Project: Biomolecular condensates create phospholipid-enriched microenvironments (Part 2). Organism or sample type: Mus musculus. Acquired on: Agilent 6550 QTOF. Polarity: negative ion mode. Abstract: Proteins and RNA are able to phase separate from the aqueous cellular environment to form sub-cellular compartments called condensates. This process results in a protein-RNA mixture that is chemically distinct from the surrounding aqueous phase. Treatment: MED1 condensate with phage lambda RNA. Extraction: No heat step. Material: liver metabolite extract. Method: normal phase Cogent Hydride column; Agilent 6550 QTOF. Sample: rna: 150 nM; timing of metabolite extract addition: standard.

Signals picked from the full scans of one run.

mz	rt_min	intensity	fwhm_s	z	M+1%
220.028	2.04	1.9e4	17	-	-
387.007	2.04	1.7e4	54	-	-
337.005	2.04	1.7e4	85	-	-
472.028	2.04	1.4e4	20	-	-
266.026	2.04	1.4e4	18	-	-
542.017	2.04	1.1e4	7	-	-
405.021	2.05	4.7e4	135	-	-
607.132	2.05	3.6e4	52	-	-
501.013	2.05	1.5e4	55	-	-
621.021	2.05	1.5e4	84	-	-
394.008	2.05	1.4e4	10	-	-
250.999	2.05	1.3e4	8	-	-
767.027	2.05	1.1e4	7	-	-
265.148	2.07	2.0e4	39	-	-
429.011	2.07	1.6e4	33	-	-
276.022	2.07	1.2e4	13	-	-
442.012	2.07	1.2e4	8	-	-
218.010	2.07	1.2e4	9	-	-
288.007	2.07	1.1e4	11	-	-
827.031	2.07	1.1e4	10	-	-
753.028	2.07	1.1e4	6	-	-
558.021	2.07	1.1e4	11	-	-
376.992	2.09	2.7e4	105	-	-
363.003	2.09	2.0e4	53	-	-
380.998	2.09	1.7e4	10	-	-
397.004	2.09	1.5e4	41	-	-
477.005	2.09	1.5e4	83	-	-
506.017	2.09	1.1e4	17	-	-
324.014	2.09	1.1e4	8	-	-
656.031	2.09	1.1e4	8	-	-
209.067	2.10	2.0e4	17	-	-
645.086	2.10	1.9e4	30	-	-
516.017	2.10	1.4e4	28	-	-
439.009	2.10	1.4e4	63	-	-
886.552	2.10	1.3e4	15	-	-
314.012	2.10	1.2e4	18	-	-
244.989	2.12	4.3e4	115	-	-
259.002	2.12	2.6e4	105	-	-
370.997	2.12	1.7e4	45	-	-
421.005	2.12	1.4e4	56	-	-
215.012	2.12	1.3e4	12	-	-
182.054	2.12	1.1e4	6	-	-
371.001	2.13	1.7e4	13	-	-
297.001	2.13	1.6e4	71	-	-
270.003	2.13	1.6e4	41	-	-
87.045	2.13	1.4e4	6	-	-
218.006	2.13	1.3e4	8	-	-
659.043	2.13	1.3e4	25	-	-
216.992	2.13	1.2e4	25	-	-
737.024	2.13	1.1e4	6	-	-
297.100	2.13	1.1e4	8	-	-
213.014	2.15	3.6e4	25	-	-
330.004	2.15	1.8e4	104	-	-
159.030	2.15	1.6e4	10	-	-
319.000	2.15	1.5e4	69	-	-
284.015	2.15	1.2e4	19	-	-
526.019	2.15	1.1e4	9	-	-
331.016	2.17	1.7e4	8	-	-
307.003	2.17	1.7e4	45	-	-
339.007	2.17	1.6e4	43	-	-
323.005	2.17	1.6e4	25	-	-
497.015	2.17	1.5e4	32	-	-
272.000	2.17	1.4e4	33	-	-
348.002	2.19	1.6e4	40	-	-
182.997	2.19	1.4e4	19	-	-
312.010	2.19	1.3e4	24	-	-
339.199	2.19	1.3e4	14	-	-
452.013	2.19	1.2e4	30	-	-
309.173	2.19	1.2e4	6	-	-
456.017	2.19	1.1e4	9	-	-
254.990	2.20	3.7e4	41	-	-
118.928	2.20	2.2e4	65	-	-
146.988	2.20	2.0e4	124	-	-
394.997	2.20	1.6e4	80	-	-
384.013	2.20	1.5e4	44	-	-
219.997	2.20	1.4e4	21	-	-
443.011	2.20	1.4e4	61	-	-
454.012	2.20	1.3e4	45	-	-
60.017	2.20	1.2e4	10	-	-
114.934	2.22	3.6e4	121	-	-
170.007	2.22	1.3e4	7	-	-
320.996	2.23	2.0e4	35	-	-
426.999	2.23	1.9e4	72	-	-
283.082	2.23	1.3e4	11	-	-
159.940	2.23	1.2e4	9	-	-
282.036	2.25	3.1e4	10	-	-
325.181	2.25	2.1e4	55	-	-
275.001	2.25	1.5e4	35	-	-
225.001	2.25	1.5e4	44	-	-
110.025	2.25	1.4e4	4	-	-
352.858	2.25	1.4e4	8	-	-
206.999	2.25	1.3e4	41	-	-
306.051	2.27	2.4e4	7	-	-
351.221	2.27	2.2e4	35	-	-
213.056	2.27	1.8e4	10	-	-
334.062	2.27	1.6e4	29	-	-
370.115	2.27	1.6e4	8	-	-
424.013	2.27	1.3e4	24	-	-
143.080	2.27	1.3e4	5	-	-
458.997	2.28	3.1e4	51	-	-
